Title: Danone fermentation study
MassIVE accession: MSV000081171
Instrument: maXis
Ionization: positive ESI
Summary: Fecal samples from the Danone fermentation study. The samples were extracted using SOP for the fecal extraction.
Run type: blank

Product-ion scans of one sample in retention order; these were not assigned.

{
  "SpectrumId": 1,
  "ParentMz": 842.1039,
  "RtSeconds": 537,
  "mz_values": [99.080, 101.098, 117.092, 175.133, 215.144, 233.175, 244.166, 273.188, 447.295, 505.336, 563.378, 621.414, 679.458, 737.500, 795.555, 839.612, 840.133, 842.107],
  "intensity_values": [84, 92, 359, 266, 91, 127, 96, 122, 228, 224, 244, 252, 131, 113, 141, 207, 180, 999]
}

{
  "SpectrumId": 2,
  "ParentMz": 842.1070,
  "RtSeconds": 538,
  "mz_values": [115.076, 117.091, 175.133, 233.177, 244.165, 273.190, 302.208, 389.251, 447.295, 505.338, 563.377, 621.415, 679.459, 737.505, 738.502, 839.630, 840.133, 842.107],
  "intensity_values": [94, 225, 212, 112, 113, 109, 106, 147, 134, 248, 185, 221, 202, 158, 92, 128, 134, 999]
}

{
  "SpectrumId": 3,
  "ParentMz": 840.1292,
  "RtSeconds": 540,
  "mz_values": [99.081, 101.096, 117.091, 157.125, 175.135, 215.148, 233.176, 389.255, 447.294, 505.333, 563.376, 621.422, 622.419, 679.461, 680.463, 737.506, 795.548, 840.130],
  "intensity_values": [434, 360, 853, 359, 489, 333, 373, 420, 831, 962, 999, 938, 401, 924, 348, 751, 610, 365]
}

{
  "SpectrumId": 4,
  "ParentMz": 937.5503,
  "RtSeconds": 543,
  "mz_values": [117.095, 395.029, 396.030, 749.339, 751.362, 767.432, 779.412, 780.407, 807.410, 808.421, 825.425, 879.476, 880.477, 881.478, 934.700, 935.532, 935.710, 937.551],
  "intensity_values": [43, 26, 35, 30, 49, 40, 25, 25, 53, 45, 35, 29, 25, 62, 28, 493, 30, 999]
}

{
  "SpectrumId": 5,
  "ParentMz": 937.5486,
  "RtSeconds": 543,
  "mz_values": [87.044, 251.121, 395.020, 695.289, 751.357, 752.349, 805.400, 807.416, 808.420, 825.431, 879.467, 881.488, 882.488, 935.434, 935.532, 935.645, 935.707, 937.549],
  "intensity_values": [20, 27, 19, 24, 53, 22, 28, 90, 39, 32, 29, 46, 30, 20, 476, 18, 26, 999]
}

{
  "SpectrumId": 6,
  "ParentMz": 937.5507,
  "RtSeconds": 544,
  "mz_values": [251.124, 321.025, 395.027, 396.036, 413.038, 621.218, 677.287, 751.341, 807.418, 808.415, 842.518, 843.509, 881.480, 882.505, 933.627, 935.536, 935.649, 937.553],
  "intensity_values": [16, 15, 15, 14, 20, 11, 14, 14, 43, 21, 26, 13, 27, 13, 12, 378, 18, 999]
}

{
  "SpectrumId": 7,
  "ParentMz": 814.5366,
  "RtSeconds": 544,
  "mz_values": [81.033, 87.045, 145.085, 157.128, 203.128, 229.144, 258.168, 399.240, 649.414, 791.538, 792.035, 810.573, 810.603, 811.620, 812.058, 812.477, 812.559, 814.538],
  "intensity_values": [39, 274, 31, 34, 52, 52, 34, 35, 39, 86, 83, 32, 35, 76, 269, 42, 236, 999]
}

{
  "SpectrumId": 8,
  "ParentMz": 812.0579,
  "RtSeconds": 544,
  "mz_values": [81.034, 87.045, 117.092, 203.132, 255.110, 258.164, 417.242, 447.291, 652.581, 791.532, 792.036, 795.544, 808.013, 808.586, 809.527, 809.584, 810.089, 812.061],
  "intensity_values": [137, 645, 229, 213, 80, 112, 82, 88, 80, 328, 146, 82, 87, 112, 180, 357, 359, 999]
}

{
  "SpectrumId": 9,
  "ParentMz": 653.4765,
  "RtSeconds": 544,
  "mz_values": [115.113, 197.139, 264.265, 282.281, 317.209, 337.106, 344.159, 355.260, 373.228, 401.234, 411.365, 412.365, 415.342, 620.611, 638.615, 649.449, 651.517, 653.476],
  "intensity_values": [66, 49, 97, 214, 75, 573, 48, 71, 72, 60, 784, 142, 53, 87, 218, 71, 234, 999]
}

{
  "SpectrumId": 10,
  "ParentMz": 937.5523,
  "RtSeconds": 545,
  "mz_values": [251.130, 395.026, 396.028, 413.039, 621.216, 695.295, 705.351, 751.359, 779.419, 807.420, 808.411, 825.426, 842.499, 843.501, 881.489, 882.491, 935.534, 937.551],
  "intensity_values": [11, 27, 16, 13, 12, 13, 13, 39, 15, 44, 19, 15, 26, 24, 43, 14, 159, 999]
}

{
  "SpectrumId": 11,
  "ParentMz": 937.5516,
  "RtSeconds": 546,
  "mz_values": [249.039, 377.185, 395.025, 396.028, 414.039, 649.285, 677.270, 695.297, 751.349, 752.350, 779.427, 807.414, 808.423, 842.511, 881.486, 882.491, 935.531, 937.552],
  "intensity_values": [17, 19, 31, 36, 22, 17, 21, 20, 44, 19, 20, 80, 18, 28, 42, 31, 141, 999]
}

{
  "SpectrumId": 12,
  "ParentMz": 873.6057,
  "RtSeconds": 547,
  "mz_values": [87.045, 117.092, 175.135, 233.174, 273.186, 302.210, 331.207, 389.248, 505.336, 621.431, 679.458, 853.582, 869.643, 870.110, 870.628, 871.125, 871.627, 873.605],
  "intensity_values": [19, 34, 30, 18, 17, 24, 19, 22, 27, 33, 28, 18, 20, 23, 30, 215, 197, 999]
}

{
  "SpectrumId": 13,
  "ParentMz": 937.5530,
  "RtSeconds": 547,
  "mz_values": [307.257, 395.027, 396.029, 413.038, 621.219, 649.295, 751.346, 752.362, 779.412, 807.414, 808.419, 842.512, 881.488, 882.484, 933.693, 934.723, 935.538, 937.553],
  "intensity_values": [14, 35, 16, 14, 17, 14, 48, 14, 27, 61, 26, 16, 56, 27, 14, 20, 118, 999]
}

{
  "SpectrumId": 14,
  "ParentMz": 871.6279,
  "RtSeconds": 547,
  "mz_values": [81.031, 115.075, 117.090, 175.135, 233.174, 244.172, 331.240, 389.248, 447.292, 563.383, 621.423, 679.467, 795.545, 867.611, 869.152, 869.653, 870.107, 871.635],
  "intensity_values": [131, 114, 284, 250, 126, 157, 114, 135, 114, 118, 124, 167, 173, 138, 135, 198, 137, 999]
}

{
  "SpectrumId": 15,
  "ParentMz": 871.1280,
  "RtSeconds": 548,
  "mz_values": [117.092, 157.123, 175.133, 233.175, 273.186, 313.205, 389.252, 447.290, 505.331, 563.374, 621.411, 679.464, 680.463, 737.498, 795.544, 868.651, 869.160, 871.128],
  "intensity_values": [404, 115, 271, 128, 110, 109, 135, 185, 279, 243, 165, 223, 177, 214, 131, 176, 140, 999]
}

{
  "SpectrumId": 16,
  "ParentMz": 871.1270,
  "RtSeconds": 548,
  "mz_values": [117.093, 175.136, 233.178, 273.188, 291.217, 389.255, 447.294, 505.336, 563.378, 621.422, 679.462, 680.471, 795.541, 853.593, 862.610, 868.652, 869.155, 871.129],
  "intensity_values": [257, 136, 149, 112, 71, 92, 105, 102, 87, 132, 115, 64, 68, 99, 95, 235, 135, 999]
}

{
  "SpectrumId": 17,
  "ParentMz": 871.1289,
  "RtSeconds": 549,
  "mz_values": [99.081, 117.092, 157.122, 175.134, 233.177, 331.221, 389.255, 447.293, 505.335, 563.378, 621.414, 679.462, 737.501, 795.550, 853.583, 868.644, 869.161, 871.129],
  "intensity_values": [82, 285, 117, 115, 125, 88, 86, 122, 159, 148, 188, 224, 178, 152, 85, 141, 125, 999]
}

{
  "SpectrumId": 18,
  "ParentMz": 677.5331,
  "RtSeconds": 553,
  "mz_values": [101.073, 265.251, 267.117, 321.241, 322.246, 323.258, 324.258, 337.107, 357.300, 365.133, 379.286, 380.281, 621.546, 639.560, 674.514, 675.423, 675.482, 677.533],
  "intensity_values": [24, 8, 11, 124, 48, 20, 10, 19, 12, 41, 32, 10, 8, 10, 10, 9, 26, 999]
}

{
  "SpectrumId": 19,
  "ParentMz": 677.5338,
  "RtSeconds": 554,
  "mz_values": [101.072, 265.258, 299.247, 300.261, 321.243, 322.244, 323.261, 337.108, 365.136, 379.283, 380.284, 549.314, 631.399, 639.554, 661.435, 674.452, 675.505, 677.534],
  "intensity_values": [38, 8, 7, 6, 126, 32, 9, 22, 53, 35, 7, 6, 8, 18, 10, 6, 14, 999]
}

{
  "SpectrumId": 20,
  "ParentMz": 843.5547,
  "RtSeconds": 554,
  "mz_values": [87.045, 117.091, 157.123, 175.130, 200.122, 203.126, 261.172, 820.562, 821.067, 821.551, 822.064, 839.591, 840.561, 840.612, 841.085, 841.240, 841.584, 843.558],
  "intensity_values": [300, 79, 34, 36, 40, 73, 37, 83, 57, 33, 35, 56, 34, 75, 329, 64, 409, 999]
}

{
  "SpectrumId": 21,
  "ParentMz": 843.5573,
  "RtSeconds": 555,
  "mz_values": [87.045, 117.091, 145.085, 203.131, 475.292, 677.527, 820.557, 821.046, 821.567, 822.052, 839.580, 840.581, 840.668, 840.897, 841.080, 841.576, 841.677, 843.559],
  "intensity_values": [227, 40, 42, 63, 39, 47, 100, 80, 46, 37, 51, 39, 42, 42, 443, 444, 96, 999]
}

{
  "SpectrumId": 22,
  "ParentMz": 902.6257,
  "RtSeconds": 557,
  "mz_values": [99.081, 117.091, 157.122, 175.135, 447.295, 505.337, 563.380, 621.422, 679.465, 734.540, 737.503, 898.649, 899.127, 899.579, 899.697, 900.150, 900.649, 902.625],
  "intensity_values": [26, 71, 23, 36, 42, 30, 42, 39, 37, 33, 48, 24, 26, 35, 87, 174, 240, 999]
}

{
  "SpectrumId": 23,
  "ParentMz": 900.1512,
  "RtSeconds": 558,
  "mz_values": [81.034, 99.085, 115.076, 117.091, 175.134, 233.172, 273.191, 331.203, 389.268, 447.293, 505.340, 563.375, 679.463, 734.541, 737.501, 897.671, 898.172, 900.147],
  "intensity_values": [121, 103, 125, 119, 171, 130, 116, 114, 98, 153, 136, 119, 187, 241, 248, 271, 144, 999]
}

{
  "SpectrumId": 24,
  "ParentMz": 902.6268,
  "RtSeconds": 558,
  "mz_values": [117.092, 273.185, 313.199, 331.222, 389.248, 505.335, 621.421, 679.461, 737.510, 795.542, 853.593, 898.681, 899.136, 899.166, 899.657, 900.147, 900.653, 902.625],
  "intensity_values": [43, 30, 19, 23, 34, 44, 18, 29, 27, 24, 23, 19, 41, 35, 69, 205, 284, 999]
}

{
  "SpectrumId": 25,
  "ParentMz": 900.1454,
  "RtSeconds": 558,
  "mz_values": [99.081, 117.092, 157.104, 175.134, 331.214, 389.254, 447.294, 505.337, 563.377, 564.381, 621.413, 679.458, 680.464, 737.500, 795.540, 897.664, 898.168, 900.147],
  "intensity_values": [125, 545, 130, 237, 134, 162, 150, 169, 202, 164, 171, 219, 196, 171, 228, 584, 279, 999]
}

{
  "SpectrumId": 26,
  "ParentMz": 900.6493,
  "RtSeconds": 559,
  "mz_values": [99.082, 117.092, 175.136, 233.176, 389.255, 447.294, 505.332, 563.378, 621.413, 679.468, 680.460, 737.507, 795.548, 853.591, 897.670, 898.677, 899.144, 900.649],
  "intensity_values": [99, 228, 173, 224, 180, 117, 142, 249, 258, 101, 101, 278, 167, 116, 276, 117, 118, 999]
}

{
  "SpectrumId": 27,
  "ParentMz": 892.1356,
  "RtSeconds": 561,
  "mz_values": [99.081, 101.097, 115.076, 117.092, 157.125, 175.134, 186.124, 215.147, 233.176, 244.167, 273.187, 302.209, 331.231, 447.294, 505.340, 563.379, 679.459, 889.658],
  "intensity_values": [373, 434, 372, 999, 298, 934, 464, 597, 604, 699, 716, 522, 445, 324, 382, 382, 304, 480]
}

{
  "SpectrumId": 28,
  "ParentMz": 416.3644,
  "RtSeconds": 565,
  "mz_values": [122.077, 123.083, 124.087, 135.078, 137.062, 139.146, 150.070, 151.076, 152.079, 163.083, 165.088, 175.080, 176.095, 177.092, 191.107, 205.120, 414.301, 416.364],
  "intensity_values": [54, 50, 37, 33, 30, 30, 215, 954, 148, 26, 29, 31, 26, 58, 302, 73, 36, 999]
}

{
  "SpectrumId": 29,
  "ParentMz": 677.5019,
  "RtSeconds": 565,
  "mz_values": [95.086, 119.090, 307.263, 337.104, 348.249, 365.136, 366.135, 435.281, 590.475, 591.487, 631.412, 663.444, 674.467, 674.534, 675.391, 675.439, 675.492, 677.508],
  "intensity_values": [40, 32, 94, 188, 36, 252, 32, 42, 57, 38, 37, 33, 34, 43, 41, 38, 118, 999]
}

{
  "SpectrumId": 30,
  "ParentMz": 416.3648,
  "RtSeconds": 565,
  "mz_values": [93.887, 95.086, 135.083, 138.069, 150.066, 151.077, 152.080, 153.085, 164.083, 177.093, 178.093, 189.133, 191.109, 192.112, 205.117, 315.171, 414.307, 416.365],
  "intensity_values": [14, 17, 20, 28, 127, 536, 78, 18, 23, 57, 15, 17, 125, 22, 17, 13, 32, 999]
}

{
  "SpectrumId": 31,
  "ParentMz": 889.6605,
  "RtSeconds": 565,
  "mz_values": [99.081, 117.092, 157.123, 175.134, 233.176, 244.166, 273.186, 302.209, 389.252, 447.295, 505.335, 563.379, 621.421, 679.463, 737.501, 795.541, 887.602, 888.101],
  "intensity_values": [355, 999, 470, 731, 383, 591, 570, 500, 460, 503, 401, 353, 611, 406, 394, 361, 525, 463]
}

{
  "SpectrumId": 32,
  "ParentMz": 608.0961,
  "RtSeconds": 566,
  "mz_values": [117.091, 232.111, 233.177, 244.168, 247.828, 248.165, 282.283, 305.874, 331.225, 389.251, 438.296, 447.293, 467.360, 505.338, 506.340, 563.374, 603.403, 605.423],
  "intensity_values": [999, 344, 425, 972, 385, 607, 351, 675, 358, 607, 459, 790, 364, 614, 378, 506, 358, 661]
}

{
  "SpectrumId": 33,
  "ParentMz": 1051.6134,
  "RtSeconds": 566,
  "mz_values": [251.119, 385.237, 419.249, 425.029, 454.033, 735.287, 865.413, 881.486, 919.471, 921.470, 922.477, 995.551, 996.568, 1047.224, 1048.230, 1049.211, 1049.602, 1051.618],
  "intensity_values": [32, 47, 34, 35, 37, 34, 43, 42, 35, 63, 58, 85, 41, 32, 108, 43, 296, 999]
}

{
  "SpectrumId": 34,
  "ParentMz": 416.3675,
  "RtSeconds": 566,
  "mz_values": [141.163, 150.070, 151.036, 151.075, 152.072, 153.080, 165.088, 183.132, 190.867, 191.105, 207.082, 235.097, 373.944, 387.350, 396.416, 403.344, 414.320, 416.366],
  "intensity_values": [37, 123, 64, 998, 129, 44, 116, 58, 57, 160, 42, 38, 40, 54, 61, 48, 52, 999]
}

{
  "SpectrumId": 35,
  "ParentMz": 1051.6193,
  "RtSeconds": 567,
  "mz_values": [215.035, 251.127, 265.145, 453.019, 763.357, 793.461, 865.421, 921.474, 940.492, 995.549, 996.543, 997.578, 1047.700, 1047.773, 1048.216, 1048.731, 1049.591, 1051.614],
  "intensity_values": [29, 73, 29, 33, 29, 31, 75, 100, 43, 90, 42, 41, 39, 31, 43, 74, 92, 999]
}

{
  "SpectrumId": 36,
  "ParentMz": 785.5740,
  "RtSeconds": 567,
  "mz_values": [87.047, 117.093, 173.117, 227.205, 228.203, 233.172, 256.233, 389.251, 400.378, 429.265, 500.324, 781.566, 781.612, 782.623, 783.410, 783.547, 784.066, 785.581],
  "intensity_values": [60, 45, 40, 78, 39, 46, 48, 45, 40, 40, 43, 115, 122, 110, 57, 188, 52, 999]
}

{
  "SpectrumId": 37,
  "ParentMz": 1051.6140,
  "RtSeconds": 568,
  "mz_values": [251.127, 365.193, 471.046, 505.355, 661.224, 682.481, 921.490, 922.476, 956.545, 968.156, 995.543, 995.594, 996.567, 1047.715, 1048.218, 1048.732, 1049.620, 1051.617],
  "intensity_values": [34, 51, 64, 36, 34, 42, 92, 85, 50, 33, 52, 41, 43, 124, 60, 55, 300, 999]
}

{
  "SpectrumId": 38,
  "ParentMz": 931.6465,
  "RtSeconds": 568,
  "mz_values": [87.044, 99.081, 115.079, 117.092, 313.200, 331.217, 563.378, 737.496, 795.545, 853.570, 903.142, 903.610, 927.670, 928.158, 928.662, 929.177, 929.663, 931.643],
  "intensity_values": [40, 62, 36, 83, 47, 63, 45, 45, 44, 54, 48, 54, 47, 44, 99, 118, 277, 999]
}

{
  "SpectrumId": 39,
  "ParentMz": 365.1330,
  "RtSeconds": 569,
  "mz_values": [106.073, 123.117, 139.038, 160.952, 183.107, 187.155, 195.123, 243.104, 249.072, 265.724, 298.310, 306.167, 319.229, 347.253, 348.359, 349.320, 363.181, 365.136],
  "intensity_values": [6, 8, 8, 7, 10, 7, 10, 15, 6, 10, 9, 6, 7, 10, 6, 7, 17, 999]
}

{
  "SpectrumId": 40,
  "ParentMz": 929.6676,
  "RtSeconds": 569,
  "mz_values": [87.045, 115.077, 117.091, 233.176, 387.237, 505.337, 563.364, 589.436, 622.418, 679.451, 737.498, 795.538, 853.586, 926.688, 927.614, 927.692, 928.161, 929.668],
  "intensity_values": [217, 153, 475, 239, 158, 234, 239, 172, 161, 177, 255, 207, 164, 344, 242, 443, 306, 999]
}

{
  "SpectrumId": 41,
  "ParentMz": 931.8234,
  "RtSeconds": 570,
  "mz_values": [99.100, 101.090, 117.116, 175.167, 448.398, 563.483, 737.641, 795.687, 902.805, 911.802, 927.810, 927.868, 927.936, 928.328, 928.833, 929.342, 929.843, 931.823],
  "intensity_values": [24, 19, 32, 38, 19, 18, 20, 31, 20, 24, 23, 23, 19, 52, 78, 256, 274, 999]
}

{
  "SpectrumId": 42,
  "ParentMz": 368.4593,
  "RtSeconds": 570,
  "mz_values": [102.112, 107.103, 126.156, 145.131, 164.144, 172.201, 175.184, 185.172, 192.937, 199.990, 209.171, 244.148, 283.803, 295.998, 296.211, 346.991, 366.211, 366.441],
  "intensity_values": [67, 37, 44, 32, 31, 32, 32, 38, 38, 58, 40, 55, 32, 52, 27, 35, 999, 37]
}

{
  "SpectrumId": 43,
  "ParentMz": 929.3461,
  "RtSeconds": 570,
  "mz_values": [99.101, 117.114, 175.169, 389.327, 447.380, 505.428, 563.477, 621.540, 679.592, 737.643, 795.683, 796.708, 853.751, 925.811, 926.854, 927.365, 927.844, 929.346],
  "intensity_values": [140, 241, 132, 182, 130, 118, 156, 113, 169, 133, 111, 137, 151, 156, 135, 247, 161, 999]
}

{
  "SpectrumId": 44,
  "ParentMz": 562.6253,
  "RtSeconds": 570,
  "mz_values": [252.319, 263.295, 264.319, 265.320, 281.351, 282.333, 283.338, 298.333, 308.354, 310.369, 311.371, 327.399, 544.615, 545.618, 559.485, 559.536, 559.619, 560.629],
  "intensity_values": [108, 55, 999, 174, 112, 755, 114, 54, 56, 479, 104, 64, 576, 241, 131, 87, 177, 112]
}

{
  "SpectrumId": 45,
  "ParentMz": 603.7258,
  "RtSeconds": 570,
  "mz_values": [157.184, 186.196, 215.229, 247.927, 300.372, 316.278, 319.316, 321.363, 322.364, 323.373, 445.529, 600.670, 600.715, 601.656, 601.705, 601.755, 603.726],
  "intensity_values": [8, 6, 6, 6, 7, 5, 11, 185, 51, 7, 6, 12, 7, 17, 35, 17, 999]
}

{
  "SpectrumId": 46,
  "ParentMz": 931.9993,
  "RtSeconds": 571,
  "mz_values": [87.078, 101.135, 117.137, 331.344, 505.531, 563.591, 621.650, 622.661, 679.723, 737.784, 795.853, 853.917, 911.967, 928.535, 929.024, 929.523, 930.024, 931.998],
  "intensity_values": [20, 22, 42, 21, 43, 37, 21, 19, 29, 44, 29, 18, 21, 32, 65, 143, 223, 999]
}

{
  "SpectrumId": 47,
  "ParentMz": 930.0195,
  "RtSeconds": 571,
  "mz_values": [115.121, 117.136, 175.198, 447.464, 505.538, 506.534, 563.590, 621.653, 737.781, 795.839, 853.911, 911.978, 920.998, 927.047, 927.546, 928.050, 928.510, 930.029],
  "intensity_values": [119, 303, 133, 236, 122, 131, 233, 307, 261, 131, 172, 113, 124, 263, 165, 110, 153, 999]
}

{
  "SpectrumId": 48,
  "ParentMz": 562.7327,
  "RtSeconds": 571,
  "mz_values": [109.145, 133.150, 165.154, 167.176, 393.120, 515.514, 526.696, 544.626, 544.715, 545.717, 546.729, 559.593, 559.630, 559.726, 560.134, 560.511, 560.595, 560.734],
  "intensity_values": [108, 193, 112, 122, 115, 163, 176, 176, 999, 819, 271, 786, 295, 349, 122, 149, 504, 504]
}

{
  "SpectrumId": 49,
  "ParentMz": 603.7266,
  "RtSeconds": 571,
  "mz_values": [300.376, 321.363, 322.368, 603.727],
  "intensity_values": [7, 188, 42, 999]
}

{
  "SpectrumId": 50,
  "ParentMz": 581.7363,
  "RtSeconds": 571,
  "mz_values": [81.102, 83.119, 107.126, 109.144, 121.150, 123.165, 133.151, 135.169, 141.183, 142.185, 149.189, 163.210, 299.373],
  "intensity_values": [11, 17, 11, 13, 13, 26, 12, 11, 100, 11, 12, 10, 999]
}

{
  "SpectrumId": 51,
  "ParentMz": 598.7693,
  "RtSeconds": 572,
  "mz_values": [81.102, 121.146, 123.165, 135.170, 141.182, 142.186, 169.188, 175.216, 179.214, 193.232, 299.373, 321.364],
  "intensity_values": [14, 13, 17, 12, 82, 14, 11, 10, 19, 14, 999, 364]
}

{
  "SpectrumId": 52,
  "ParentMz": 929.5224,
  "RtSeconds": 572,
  "mz_values": [115.121, 117.136, 175.201, 389.398, 447.467, 505.526, 563.589, 621.654, 622.666, 679.717, 737.779, 795.849, 796.848, 853.917, 926.046, 927.051, 927.540, 929.522],
  "intensity_values": [138, 269, 204, 165, 169, 146, 219, 181, 107, 266, 243, 215, 120, 168, 104, 145, 161, 999]
}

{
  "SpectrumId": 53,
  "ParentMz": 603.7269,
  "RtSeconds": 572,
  "mz_values": [300.374, 321.363, 322.367, 323.375, 603.727],
  "intensity_values": [7, 189, 36, 8, 999]
}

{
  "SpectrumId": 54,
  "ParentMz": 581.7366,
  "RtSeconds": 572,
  "mz_values": [83.119, 109.144, 123.164, 125.145, 135.169, 141.182, 149.189, 153.186, 163.211, 181.228, 299.373, 547.716],
  "intensity_values": [16, 11, 22, 11, 15, 78, 12, 14, 14, 15, 999, 11]
}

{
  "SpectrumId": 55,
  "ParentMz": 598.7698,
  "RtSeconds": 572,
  "mz_values": [83.118, 123.166, 141.182, 151.170, 161.191, 299.373, 300.376, 321.363, 581.739, 582.736],
  "intensity_values": [13, 13, 83, 16, 12, 999, 220, 303, 13, 12]
}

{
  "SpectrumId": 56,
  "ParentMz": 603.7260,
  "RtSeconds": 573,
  "mz_values": [300.376, 321.363, 322.367, 323.379, 324.382, 603.727],
  "intensity_values": [9, 181, 45, 46, 12, 999]
}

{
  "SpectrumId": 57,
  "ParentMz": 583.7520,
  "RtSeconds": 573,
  "mz_values": [83.119, 95.123, 123.165, 125.144, 135.170, 139.166, 141.182, 143.162, 149.191, 153.186, 163.211, 167.208, 181.229, 185.224, 199.246, 299.373, 529.702, 547.719],
  "intensity_values": [41, 41, 42, 49, 81, 47, 85, 40, 59, 53, 59, 48, 42, 55, 50, 999, 69, 96]
}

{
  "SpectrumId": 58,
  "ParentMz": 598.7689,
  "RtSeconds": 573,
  "mz_values": [123.165, 130.145, 139.164, 141.182, 142.185, 151.169, 167.207, 169.190, 181.228, 193.235, 299.299, 299.373, 300.375, 319.310, 321.363, 333.325, 581.731, 583.755],
  "intensity_values": [32, 13, 27, 58, 14, 15, 20, 21, 15, 14, 13, 999, 183, 16, 290, 12, 31, 13]
}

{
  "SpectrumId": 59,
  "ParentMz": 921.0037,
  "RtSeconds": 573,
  "mz_values": [87.079, 99.119, 101.136, 115.120, 117.136, 175.201, 215.227, 233.264, 244.259, 273.292, 302.324, 331.357, 505.532, 621.652, 679.717, 916.972, 917.475, 917.978],
  "intensity_values": [372, 356, 430, 380, 999, 743, 351, 511, 368, 346, 597, 346, 360, 369, 346, 705, 816, 418]
}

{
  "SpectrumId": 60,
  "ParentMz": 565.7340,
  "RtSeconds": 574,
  "mz_values": [81.102, 109.142, 123.163, 133.153, 134.153, 135.170, 149.191, 157.183, 428.448, 529.698, 544.724, 562.539, 562.579, 562.615, 563.549, 563.602, 563.648, 563.722],
  "intensity_values": [250, 370, 290, 642, 308, 388, 486, 218, 227, 383, 575, 490, 263, 481, 370, 544, 544, 999]
}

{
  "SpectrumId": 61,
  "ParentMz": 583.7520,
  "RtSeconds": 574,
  "mz_values": [121.148, 135.169, 139.166, 143.161, 149.191, 153.187, 157.183, 163.211, 167.207, 171.203, 185.225, 213.266, 227.288, 299.372, 529.700, 530.706, 547.717, 548.720],
  "intensity_values": [91, 184, 123, 115, 165, 114, 89, 135, 130, 113, 142, 117, 94, 999, 198, 89, 263, 138]
}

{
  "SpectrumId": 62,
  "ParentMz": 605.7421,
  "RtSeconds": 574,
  "mz_values": [117.136, 319.311, 321.363, 322.367, 323.380, 324.385, 602.709, 603.642, 603.726, 605.742],
  "intensity_values": [7, 6, 152, 31, 146, 30, 9, 36, 533, 999]
}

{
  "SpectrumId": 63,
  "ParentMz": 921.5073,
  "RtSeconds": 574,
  "mz_values": [99.119, 117.136, 175.200, 215.229, 233.265, 244.259, 273.292, 331.357, 447.461, 505.530, 563.590, 621.657, 679.717, 737.782, 795.843, 916.973, 917.469, 917.971],
  "intensity_values": [468, 999, 737, 425, 497, 413, 720, 392, 482, 426, 410, 486, 702, 439, 487, 411, 762, 546]
}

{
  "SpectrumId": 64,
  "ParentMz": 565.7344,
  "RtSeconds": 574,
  "mz_values": [95.122, 134.155, 139.164, 149.194, 185.223, 186.193, 214.274, 249.303, 275.953, 309.234, 516.514, 527.683, 529.690, 544.724, 562.553, 562.607, 563.600, 563.714],
  "intensity_values": [437, 408, 562, 277, 255, 270, 277, 241, 262, 262, 277, 277, 292, 481, 518, 649, 999, 700]
}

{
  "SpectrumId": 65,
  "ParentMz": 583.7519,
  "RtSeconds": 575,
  "mz_values": [83.119, 121.147, 135.169, 139.166, 149.190, 153.186, 157.184, 163.212, 167.209, 185.224, 199.246, 213.268, 227.288, 299.373, 300.376, 529.702, 547.718, 548.718],
  "intensity_values": [75, 84, 129, 92, 193, 145, 88, 125, 155, 172, 79, 118, 77, 999, 114, 260, 323, 187]
}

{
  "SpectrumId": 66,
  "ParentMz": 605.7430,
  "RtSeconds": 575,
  "mz_values": [99.119, 108.127, 117.136, 165.155, 175.200, 321.362, 322.367, 323.378, 324.386, 602.559, 602.707, 602.764, 603.725, 605.741],
  "intensity_values": [6, 9, 8, 8, 13, 105, 27, 137, 30, 5, 7, 7, 487, 999]
}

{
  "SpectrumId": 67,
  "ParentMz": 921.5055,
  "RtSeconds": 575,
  "mz_values": [99.119, 117.136, 175.201, 215.228, 233.264, 244.260, 273.290, 302.322, 331.351, 447.463, 505.526, 563.589, 621.655, 679.718, 737.784, 795.848, 917.471, 917.978],
  "intensity_values": [330, 904, 999, 398, 397, 383, 480, 460, 324, 445, 424, 420, 418, 545, 392, 416, 559, 498]
}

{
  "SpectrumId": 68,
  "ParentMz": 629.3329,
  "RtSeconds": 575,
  "mz_values": [81.063, 99.119, 117.138, 233.264, 247.923, 267.279, 273.292, 317.295, 345.369, 380.394, 389.397, 447.464, 621.652, 625.736, 626.739, 627.674, 627.726, 629.334],
  "intensity_values": [52, 38, 60, 66, 90, 55, 59, 134, 61, 53, 40, 46, 53, 79, 68, 57, 194, 999]
}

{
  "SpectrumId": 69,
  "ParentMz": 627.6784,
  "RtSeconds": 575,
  "mz_values": [81.065, 99.117, 117.136, 175.199, 186.199, 273.290, 277.295, 295.301, 317.293, 345.372, 380.898, 389.399, 447.460, 505.524, 554.580, 621.646, 625.618, 625.737],
  "intensity_values": [222, 177, 204, 158, 210, 158, 183, 230, 999, 577, 163, 163, 212, 168, 168, 229, 165, 437]
}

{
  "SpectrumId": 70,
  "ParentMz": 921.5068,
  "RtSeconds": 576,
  "mz_values": [99.119, 101.136, 117.136, 157.183, 175.200, 186.196, 215.228, 233.264, 244.260, 273.293, 302.324, 331.356, 360.386, 447.465, 563.592, 679.718, 737.781, 917.474],
  "intensity_values": [528, 415, 985, 481, 999, 413, 563, 514, 706, 789, 679, 428, 393, 405, 366, 369, 449, 356]
}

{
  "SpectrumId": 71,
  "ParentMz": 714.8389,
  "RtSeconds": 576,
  "mz_values": [87.079, 135.166, 147.176, 201.243, 211.231, 213.243, 215.263, 304.305, 321.383, 322.382, 339.395, 340.404, 414.458, 415.462, 416.464, 711.786, 712.778, 712.820],
  "intensity_values": [37, 52, 63, 66, 49, 37, 67, 48, 53, 41, 227, 55, 999, 316, 54, 50, 50, 56]
}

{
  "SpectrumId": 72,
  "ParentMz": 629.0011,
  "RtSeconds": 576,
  "mz_values": [87.079, 175.203, 215.226, 247.922, 317.298, 318.301, 325.345, 345.363, 380.384, 389.403, 409.415, 447.458, 467.490, 563.590, 625.703, 625.736, 626.736, 629.002],
  "intensity_values": [43, 60, 68, 43, 211, 62, 38, 55, 48, 39, 39, 61, 71, 64, 46, 79, 72, 999]
}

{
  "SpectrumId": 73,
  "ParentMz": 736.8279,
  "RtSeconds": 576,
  "mz_values": [99.122, 101.111, 122.144, 175.223, 185.217, 207.176, 227.285, 363.340, 384.849, 399.360, 454.460, 455.466, 661.804, 689.704, 715.700, 733.828, 734.825, 736.828],
  "intensity_values": [45, 55, 35, 37, 30, 35, 35, 32, 30, 40, 34, 40, 31, 33, 33, 140, 72, 999]
}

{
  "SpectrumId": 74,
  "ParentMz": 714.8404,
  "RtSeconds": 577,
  "mz_values": [186.182, 189.235, 201.237, 229.249, 229.279, 268.286, 321.380, 339.397, 401.390, 414.342, 414.460, 415.462, 416.475, 430.475, 431.478, 432.473, 696.836, 711.828],
  "intensity_values": [25, 23, 23, 35, 25, 24, 38, 115, 42, 24, 999, 330, 37, 23, 27, 61, 29, 66]
}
